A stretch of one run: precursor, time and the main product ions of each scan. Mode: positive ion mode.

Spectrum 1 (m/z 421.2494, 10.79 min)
{"peakList": [[105.0336,164],[116.9634,303],[125.0120,164],[138.9843,213],[141.0011,266],[150.0118,156],[150.1444,160],[156.0100,151],[178.9788,160],[179.0518,143],[199.0163,143],[272.1038,192],[277.1010,172],[278.8703,164],[281.0968,197],[285.1062,172],[331.1387,147],[336.1714,160],[336.8049,147],[344.8078,156],[347.9621,164],[348.8005,151],[349.4220,151],[350.9937,172],[351.1741,180],[353.1928,209],[355.1927,999],[356.1943,299],[356.3742,147],[357.2109,348],[372.2992,197],[374.9771,143],[375.2210,786],[376.2243,201],[376.6828,151],[393.2278,291]]}

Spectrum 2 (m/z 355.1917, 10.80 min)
{"peakList": [[79.0527,151],[81.0715,197],[111.1173,184],[117.9989,156],[152.9978,160],[159.9682,205],[188.0197,364],[219.8755,143],[220.8536,139],[223.0993,172],[233.8378,172],[236.9986,139],[237.8897,160],[251.8523,147],[267.8626,143],[269.8508,340],[271.8601,168],[274.0775,151],[276.8821,225],[278.0933,176],[291.8625,467],[296.8553,147],[297.1084,147],[298.0177,139],[303.8593,594],[304.9008,188],[307.9651,143],[313.8404,180],[323.1121,172],[326.1482,192],[328.2384,176],[331.0610,147],[331.8588,999],[333.8579,434],[337.1917,156],[347.8533,139]]}

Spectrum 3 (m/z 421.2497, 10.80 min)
{"peakList": [[109.0990,127],[117.0861,130],[144.9597,113],[150.9677,99],[151.9886,127],[172.0495,108],[177.1091,94],[189.9749,132],[198.8951,121],[207.0786,94],[213.0242,105],[216.1411,108],[219.0818,99],[241.0512,193],[268.0854,121],[271.1014,121],[295.9162,138],[302.2122,108],[311.1351,138],[319.1566,94],[321.8234,138],[331.3193,110],[333.1764,177],[335.1641,265],[337.1800,179],[337.8555,108],[355.1919,936],[356.1911,334],[357.2183,395],[358.2026,320],[375.2182,999],[376.2253,276],[380.3098,105],[384.2876,121],[389.2066,105],[394.2437,99]]}

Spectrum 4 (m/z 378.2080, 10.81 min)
{"peakList": [[84.9592,32],[132.9601,36],[146.9894,55],[159.9789,40],[181.0319,30],[185.9984,31],[187.0064,34],[191.0176,33],[193.0703,40],[196.9941,35],[215.9011,28],[217.0308,30],[227.2043,49],[255.0704,37],[256.0799,36],[275.7472,29],[281.0904,30],[283.0965,36],[303.8596,33],[314.8525,30],[331.1395,62],[332.8636,32],[333.1550,70],[333.1699,72],[334.1679,60],[335.1675,381],[336.1714,62],[337.1842,82],[351.1611,53],[353.1778,149],[353.8601,34],[354.1854,84],[355.1942,999],[356.1950,223],[357.1939,49],[375.2255,34]]}

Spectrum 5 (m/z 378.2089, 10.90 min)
{"peakList": [[113.9743,34],[138.9838,90],[147.9830,23],[152.9999,33],[161.0346,23],[166.0456,23],[180.9922,28],[184.0208,22],[188.9831,36],[192.9949,38],[213.0322,37],[215.0544,31],[237.0564,22],[253.8937,23],[264.0757,37],[269.0802,24],[275.0959,22],[295.1007,31],[297.0874,26],[314.8510,35],[315.1484,38],[329.8342,23],[329.8783,25],[331.1239,29],[332.1476,29],[332.8633,52],[333.1536,60],[335.1676,399],[336.1671,161],[337.1825,212],[351.1681,48],[353.1791,142],[353.8330,26],[355.1920,999],[356.1985,291],[357.2006,51]]}

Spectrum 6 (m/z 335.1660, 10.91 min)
{"peakList": [[130.9983,149],[132.9769,153],[142.9775,135],[146.9869,257],[149.0258,248],[150.0073,144],[152.9995,166],[162.8811,135],[166.9786,315],[176.9817,140],[177.9751,230],[178.9790,149],[190.8672,140],[194.9895,144],[197.9899,144],[212.0219,144],[216.0591,310],[220.0128,158],[226.8913,310],[227.0515,230],[239.0621,149],[246.8512,189],[255.0649,144],[256.8689,225],[267.9215,149],[271.8667,144],[281.8726,140],[282.8785,266],[285.8549,261],[310.9389,180],[311.1457,175],[314.1367,211],[319.8525,211],[333.1601,612],[333.3272,203],[335.1668,999]]}

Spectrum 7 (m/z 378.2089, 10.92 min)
{"peakList": [[93.0741,28],[139.9909,37],[144.9978,32],[153.0007,38],[159.9815,27],[165.0362,27],[166.9797,28],[174.9918,38],[178.9780,35],[187.0001,28],[215.0425,27],[224.0504,28],[227.0514,38],[256.0757,33],[257.0856,36],[266.9999,26],[269.0889,27],[270.0972,25],[281.0809,28],[314.8560,50],[331.1255,60],[333.1719,72],[334.1502,38],[335.1656,397],[336.1658,47],[337.1815,130],[338.1917,82],[338.8297,32],[351.1759,58],[353.1818,117],[354.1800,68],[355.1924,999],[356.1950,221],[357.8599,40],[376.1954,35],[378.2108,40]]}

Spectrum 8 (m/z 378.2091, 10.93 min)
{"peakList": [[134.9901,21],[139.0196,21],[140.9996,52],[142.9818,23],[151.0183,36],[154.9951,31],[155.0161,38],[164.9975,60],[165.0284,21],[179.0494,36],[197.0294,31],[203.0203,30],[203.0477,23],[227.2037,31],[241.0566,33],[276.8762,31],[311.1395,30],[313.1474,24],[315.1627,23],[332.1661,28],[332.8735,60],[333.1519,75],[334.1592,34],[335.1190,21],[335.1667,534],[336.1737,65],[337.1833,208],[351.1635,21],[353.1441,34],[353.1780,182],[354.1878,49],[355.1925,999],[356.1946,297],[357.2018,58],[372.1714,21],[378.2113,41]]}

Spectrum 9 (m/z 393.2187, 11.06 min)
{"peakList": [[121.9258,170],[134.9892,134],[149.0256,311],[165.0390,297],[167.0333,300],[169.0348,145],[187.1141,174],[193.0697,119],[197.0309,148],[212.0309,163],[214.8935,116],[221.9118,130],[227.0338,170],[249.0777,210],[285.1050,119],[303.1110,134],[303.8343,127],[305.1402,123],[306.8291,116],[308.9991,156],[325.1466,279],[327.1578,300],[329.1725,634],[330.1844,329],[333.1365,127],[336.1786,409],[345.1894,221],[347.1872,999],[348.1848,188],[357.1926,130],[364.7029,170],[365.1979,485],[366.2194,138],[370.2043,185],[371.1415,119],[371.1898,163]]}

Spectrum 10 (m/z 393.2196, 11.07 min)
{"peakList": [[84.9612,164],[90.9476,176],[100.9413,176],[141.0033,156],[149.0290,266],[151.9919,279],[165.0025,164],[179.0125,156],[185.0658,250],[190.9961,160],[192.9925,254],[199.0630,176],[203.0481,291],[214.0281,168],[235.0729,266],[244.9049,160],[254.8919,217],[269.9024,147],[271.0994,192],[273.7975,180],[285.1719,209],[303.1033,197],[307.1212,197],[309.1521,295],[325.1514,279],[327.1426,172],[329.1806,315],[336.1717,225],[347.1861,958],[348.1458,147],[348.1953,328],[358.9758,176],[365.2007,999],[366.2067,307],[371.1906,254],[389.2509,205]]}

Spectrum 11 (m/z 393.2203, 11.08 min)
{"peakList": [[90.9504,121],[126.0100,103],[130.9799,115],[141.0002,103],[149.0213,218],[150.9833,103],[155.0180,106],[166.9758,125],[167.0172,112],[174.8955,109],[185.0288,134],[193.9949,131],[223.0040,106],[228.8963,187],[240.0780,106],[255.0699,146],[257.0838,125],[267.0840,125],[283.0989,103],[295.1427,106],[307.1383,121],[309.1544,290],[320.8319,171],[324.8863,118],[325.1498,156],[327.1587,212],[329.1780,352],[347.1870,999],[348.1952,336],[348.8685,121],[357.2000,112],[365.1988,296],[366.2067,162],[367.8116,134],[370.2102,115],[371.1874,209]]}

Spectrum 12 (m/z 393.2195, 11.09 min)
{"peakList": [[102.0596,104],[128.9706,80],[142.9633,92],[146.9933,88],[149.0211,360],[151.0203,133],[157.0148,80],[168.9880,88],[169.0307,140],[173.0009,128],[175.0051,80],[186.0475,104],[215.0385,80],[215.0705,99],[223.0372,102],[247.2480,85],[253.0963,102],[267.0001,109],[286.1162,83],[307.1402,147],[308.1361,125],[319.3312,114],[323.9358,88],[327.1659,334],[328.8845,92],[329.1772,386],[330.1828,133],[344.8749,83],[345.2024,80],[347.1876,999],[348.1802,80],[363.8295,95],[365.2011,391],[366.3200,107],[370.2051,140],[372.3963,88]]}

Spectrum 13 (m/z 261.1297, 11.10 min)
{"peakList": [[113.9632,104],[116.9485,114],[119.9776,164],[129.9587,161],[130.9616,114],[133.9734,111],[177.9808,134],[191.8700,90],[192.0311,114],[197.8934,50],[209.0945,161],[214.9279,84],[219.9366,127],[226.9443,107],[227.9490,67],[229.2159,84],[230.1200,134],[231.9205,148],[248.0576,60],[250.0965,154],[253.9132,104],[261.1295,999]]}

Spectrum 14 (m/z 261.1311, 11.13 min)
{"peakList": [[80.0590,72],[89.9621,65],[123.1144,58],[143.9671,101],[164.9856,77],[168.9197,60],[172.9861,31],[180.9814,41],[191.9709,101],[195.9738,55],[196.9192,130],[197.8672,84],[198.9917,108],[199.9737,72],[205.1946,63],[214.9270,99],[219.9648,77],[226.8986,128],[229.1516,55],[234.9767,70],[236.9089,101],[237.9482,106],[239.0710,89],[240.8994,65],[261.1297,999]]}

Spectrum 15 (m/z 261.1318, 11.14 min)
{"peakList": [[133.9682,165],[168.9934,128],[169.0162,55],[176.9676,119],[178.9568,147],[181.0676,119],[199.1666,128],[202.9187,110],[204.9431,110],[206.9463,234],[216.8995,115],[239.0123,160],[241.9520,115],[254.8961,280],[259.1176,105],[261.1312,999]]}

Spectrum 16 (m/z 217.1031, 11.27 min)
{"peakList": [[102.9679,71],[110.9125,78],[133.0634,113],[133.9233,57],[151.9466,118],[153.0428,115],[161.9472,64],[170.9147,61],[183.1370,52],[191.9981,82],[192.9661,59],[193.9759,144],[210.0169,26],[217.1027,999]]}

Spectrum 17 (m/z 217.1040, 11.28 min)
{"peakList": [[92.9024,81],[133.9283,160],[145.9649,54],[151.9403,49],[155.9752,69],[163.0174,103],[168.9500,106],[169.9725,74],[198.2263,121],[217.1060,999]]}

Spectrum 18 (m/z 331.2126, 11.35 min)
{"peakList": [[100.9680,60],[114.9608,58],[115.9592,80],[121.1054,74],[133.9694,50],[138.9823,54],[145.9971,76],[149.1300,179],[156.9827,60],[159.9710,80],[161.9099,54],[181.0281,64],[185.9841,58],[199.0603,52],[206.0905,82],[208.8819,64],[216.1599,54],[217.0454,60],[226.8945,102],[244.8798,70],[246.8573,76],[248.2522,64],[249.0436,60],[251.0775,52],[252.8976,60],[260.9218,88],[261.8352,76],[265.2522,52],[282.8862,113],[283.8876,54],[287.2395,88],[303.8626,82],[308.0605,72],[328.9220,66],[329.1948,117],[331.2079,999]]}

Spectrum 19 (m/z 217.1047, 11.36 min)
{"peakList": [[117.9675,93],[122.0587,85],[131.9696,88],[132.9936,70],[133.9218,88],[151.9429,130],[171.0639,103],[175.9607,118],[177.1071,83],[217.1039,999]]}

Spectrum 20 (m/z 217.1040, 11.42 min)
{"peakList": [[82.0638,74],[92.9007,102],[116.9662,60],[151.9417,170],[169.9489,65],[172.9500,65],[172.9693,88],[180.9931,88],[189.9924,72],[194.9648,42],[201.0664,102],[217.1037,999]]}

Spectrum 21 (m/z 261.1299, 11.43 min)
{"peakList": [[95.0838,212],[178.0091,124],[196.9524,116],[197.0071,112],[199.1034,44],[229.1413,112],[230.8649,180],[237.0359,112],[252.7775,132],[261.1273,999]]}

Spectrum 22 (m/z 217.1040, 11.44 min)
{"peakList": [[112.1247,82],[132.9672,91],[133.9233,68],[151.9376,150],[169.9453,62],[184.9571,65],[194.9387,77],[198.1888,54],[212.1910,40],[217.1019,999]]}

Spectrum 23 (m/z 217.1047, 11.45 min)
{"peakList": [[139.1464,71],[147.9858,108],[152.8685,98],[212.9446,94],[217.1014,999]]}

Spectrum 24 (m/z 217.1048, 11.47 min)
{"peakList": [[80.9517,121],[87.0456,95],[150.9752,95],[169.9480,92],[184.9563,115],[192.9383,49],[192.9565,118],[199.1302,104],[201.0241,86],[217.1055,999]]}

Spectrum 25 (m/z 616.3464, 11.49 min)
{"peakList": [[90.9469,43],[96.1193,50],[109.0310,54],[113.9622,54],[115.9594,54],[131.9757,53],[139.1253,45],[142.0248,121],[195.0834,47],[222.0845,56],[243.0159,70],[251.0525,48],[273.0821,45],[282.2735,104],[286.0671,999],[287.0779,51],[292.2358,60],[311.0080,45],[313.2632,56],[315.3134,53],[321.2094,51],[332.1355,65],[334.1569,60],[354.8132,62],[367.0378,53],[389.9499,50],[428.1049,54],[431.2014,47],[448.5367,54],[470.4924,50],[475.2656,51],[501.3463,56],[572.4944,45],[595.1697,54],[613.4463,50],[616.3373,105]]}

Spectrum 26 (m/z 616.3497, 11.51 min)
{"peakList": [[89.0570,75],[94.0658,65],[98.9814,48],[109.0265,52],[139.0947,59],[155.0074,59],[167.0917,48],[171.0009,54],[183.0605,48],[199.1516,59],[207.0100,84],[243.0259,109],[263.0221,97],[268.0669,59],[276.9644,57],[278.0957,50],[282.2619,59],[285.0460,72],[286.0682,999],[287.0688,61],[291.2166,57],[293.2096,61],[317.0547,54],[336.1689,57],[346.2636,61],[436.1931,50],[488.9818,48],[491.3063,61],[499.7577,50],[542.3286,70],[548.0057,50],[553.4793,72],[577.3555,66],[598.3407,102],[613.3531,102],[616.3411,154]]}

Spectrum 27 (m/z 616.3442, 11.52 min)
{"peakList": [[86.0580,55],[93.0690,49],[108.0419,37],[109.0315,46],[115.9623,53],[118.0702,38],[132.0890,45],[165.9624,45],[166.0230,41],[171.0055,51],[183.0822,58],[206.9987,105],[216.1085,38],[219.1500,42],[225.0182,96],[231.2076,63],[243.0267,213],[269.0889,37],[273.0373,44],[286.0680,999],[287.0797,71],[301.1520,78],[313.2719,97],[335.2047,41],[378.1047,42],[414.4210,40],[415.4073,38],[421.1848,45],[473.2657,69],[475.3365,53],[498.4300,42],[536.3325,58],[544.0400,42],[555.3145,86],[577.0263,54],[600.3237,41]]}

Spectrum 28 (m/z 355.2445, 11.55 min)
{"peakList": [[81.0692,70],[95.0504,99],[95.0870,142],[123.0800,96],[134.0900,55],[135.1131,75],[144.1095,102],[145.1083,116],[146.9738,70],[149.0986,110],[155.0769,96],[179.1408,148],[188.9786,87],[190.8790,93],[193.1029,102],[226.1551,90],[227.2039,110],[231.1339,113],[239.2359,107],[239.9516,102],[287.0796,96],[293.2754,90],[313.3275,134],[324.9114,61],[343.6932,119],[353.1847,87],[353.2330,70],[355.2439,999]]}

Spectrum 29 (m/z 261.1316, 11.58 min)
{"peakList": [[183.0862,67],[201.1299,67],[243.1903,96],[244.1715,74],[249.9098,57],[250.9085,59],[254.8848,72],[259.2784,99],[261.1328,999]]}

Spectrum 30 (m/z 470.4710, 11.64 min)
{"peakList": [[84.0789,38],[109.0857,60],[113.1358,60],[114.1246,48],[123.1221,38],[135.1137,31],[155.0131,93],[204.0982,42],[223.2446,63],[248.1757,31],[279.1132,41],[285.2519,31],[288.2017,46],[299.2544,34],[345.1772,24],[357.3414,37],[387.9889,33],[389.2489,48],[401.0600,53],[409.1791,52],[435.2920,42],[443.2914,26],[451.3434,29],[454.7255,38],[455.3610,45],[462.3169,49],[467.2167,59],[467.2987,15],[467.4425,101],[468.2316,29],[468.2681,24],[468.3396,15],[468.4384,52],[470.4734,999]]}

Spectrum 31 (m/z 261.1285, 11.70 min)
{"peakList": [[149.9840,749],[198.1848,653],[231.2473,807],[231.8994,576],[245.0617,922],[249.8907,346],[259.1135,384],[259.2020,999]]}

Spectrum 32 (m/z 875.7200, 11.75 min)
{"peakList": [[100.0881,11],[149.1275,11],[175.1320,10],[218.0206,10],[283.2640,999],[283.3395,11],[284.2664,115],[285.2715,21],[311.2470,10],[311.2939,821],[312.2995,206],[313.0878,10],[313.2953,11],[339.3326,17],[399.3435,15],[443.3824,14],[459.2186,14],[460.2332,16],[460.4155,11],[533.2623,16],[594.2805,15],[755.6357,10],[809.5928,11],[871.5649,17],[872.5815,17],[873.6362,10]]}

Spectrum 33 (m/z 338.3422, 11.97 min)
{"peakList": [[83.0883,118],[95.0819,264],[98.0682,207],[100.0750,106],[121.0984,114],[133.9677,102],[137.0872,134],[139.1133,110],[150.0107,122],[183.1386,97],[187.0751,89],[253.9593,61],[268.2591,118],[301.2863,73],[303.3084,134],[321.2837,102],[321.3164,179],[336.1660,154],[336.2628,207],[338.3445,999]]}

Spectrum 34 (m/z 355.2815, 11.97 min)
{"peakList": [[95.0858,80],[107.0842,94],[127.1496,114],[147.1199,94],[155.0612,85],[177.1594,97],[191.1803,114],[209.8939,71],[213.1273,77],[232.0448,83],[283.0688,74],[293.1808,94],[298.1390,117],[309.3038,71],[310.3018,85],[329.8318,65],[331.2769,51],[337.3119,94],[353.2898,108],[355.2817,999]]}

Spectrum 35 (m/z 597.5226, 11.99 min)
{"peakList": [[87.0465,124],[91.0511,65],[115.0864,94],[116.0701,146],[119.0862,79],[121.0987,56],[126.0909,85],[146.0878,76],[175.1480,57],[196.1720,70],[205.1637,63],[208.2007,90],[210.1474,60],[210.2126,79],[229.0452,77],[235.2063,68],[266.2970,73],[305.2065,133],[332.0940,67],[337.2784,60],[340.2815,57],[355.3109,56],[369.3225,67],[370.3122,57],[418.1529,56],[471.4460,62],[516.5179,116],[534.5233,59],[538.4784,62],[579.5137,158],[579.5837,60],[594.5352,60],[595.2807,57],[595.5063,84],[595.5403,70],[597.5191,999]]}

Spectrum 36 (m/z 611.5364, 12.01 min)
{"peakList": [[115.0854,253],[116.0668,51],[121.1011,95],[122.0591,48],[133.0994,79],[135.1170,68],[159.0738,80],[159.1127,50],[174.1407,41],[181.1116,51],[203.8697,44],[221.1379,49],[222.1506,62],[237.2419,37],[274.8452,37],[283.2628,70],[284.0266,43],[306.3199,42],[312.3023,48],[346.2120,39],[351.3038,155],[365.3132,107],[369.3078,135],[370.3166,49],[380.4449,37],[383.3337,87],[387.3174,51],[415.3961,41],[466.4340,44],[567.8889,42],[593.5213,168],[608.4992,57],[608.5734,49],[609.5115,70],[609.5676,38],[611.5347,999]]}

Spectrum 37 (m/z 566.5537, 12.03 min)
{"peakList": [[91.0517,39],[133.0971,34],[145.1015,47],[150.9481,33],[166.0654,39],[166.0891,35],[170.1491,40],[179.1835,34],[183.0745,35],[184.1728,69],[187.1461,33],[205.8091,39],[236.2366,155],[237.1584,71],[237.2446,37],[252.2683,42],[264.2682,999],[265.2757,66],[281.2327,34],[281.3011,106],[282.2845,87],[288.2744,41],[292.3044,54],[293.2859,35],[293.3033,33],[311.2920,51],[433.0888,35],[443.4092,39],[453.7037,37],[461.1909,42],[518.5241,59],[548.5426,235],[563.3900,34],[563.5300,42],[564.3856,39],[564.4830,111]]}

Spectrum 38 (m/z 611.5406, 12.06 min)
{"peakList": [[95.0856,81],[96.0797,71],[97.0963,77],[114.1172,73],[115.0889,225],[117.0926,217],[133.0950,96],[154.0774,81],[162.1436,75],[180.9113,79],[187.1087,81],[191.1155,71],[199.1473,75],[205.1920,102],[212.0842,79],[214.8439,115],[229.1318,75],[237.2301,138],[264.2642,92],[284.3133,83],[301.2135,73],[309.2737,73],[339.3018,85],[343.2944,96],[351.2921,144],[357.3118,81],[366.3145,102],[369.2969,98],[369.3158,113],[384.3212,73],[449.3873,77],[573.5698,71],[592.5844,92],[594.5427,77],[608.5372,75],[611.5355,999]]}

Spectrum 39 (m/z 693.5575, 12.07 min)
{"peakList": [[98.9836,34],[184.0727,188],[197.1012,25],[208.9147,25],[280.2997,45],[284.2900,78],[292.2655,31],[299.2567,101],[300.2608,27],[308.2970,62],[310.1740,26],[311.2925,91],[313.2787,53],[326.3073,182],[380.2289,33],[381.2955,26],[520.5067,55],[521.5100,31],[522.5243,78],[524.4976,34],[525.2997,26],[534.5262,161],[552.3257,26],[552.5322,999],[552.9709,29],[553.5417,262],[554.5427,78],[603.4558,29],[629.5561,28],[632.5576,26],[676.5743,45],[690.6197,48],[691.4501,36],[691.6057,48],[692.0102,29],[693.5497,69]]}

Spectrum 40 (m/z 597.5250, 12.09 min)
{"peakList": [[100.0770,100],[115.0872,567],[116.0727,116],[121.1035,166],[133.0941,252],[134.1020,125],[173.0625,119],[195.9767,94],[206.8145,97],[208.2109,127],[215.1766,119],[223.1428,97],[250.2606,97],[283.2154,102],[312.3275,138],[338.2716,102],[344.8138,108],[345.1817,125],[355.2958,113],[356.3012,97],[369.3146,241],[370.3045,119],[383.3328,111],[387.3159,152],[419.8997,97],[470.4383,125],[471.4496,97],[530.8461,127],[534.5149,269],[577.5209,108],[579.5055,310],[581.3596,119],[582.4292,105],[595.3432,116],[595.5084,149],[597.5200,999]]}

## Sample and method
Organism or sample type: Homo sapiens
Acquired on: maXis
Study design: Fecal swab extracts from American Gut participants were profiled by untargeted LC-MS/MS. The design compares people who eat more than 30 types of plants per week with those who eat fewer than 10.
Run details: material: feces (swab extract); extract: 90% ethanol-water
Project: AMG Veg 500 09222016
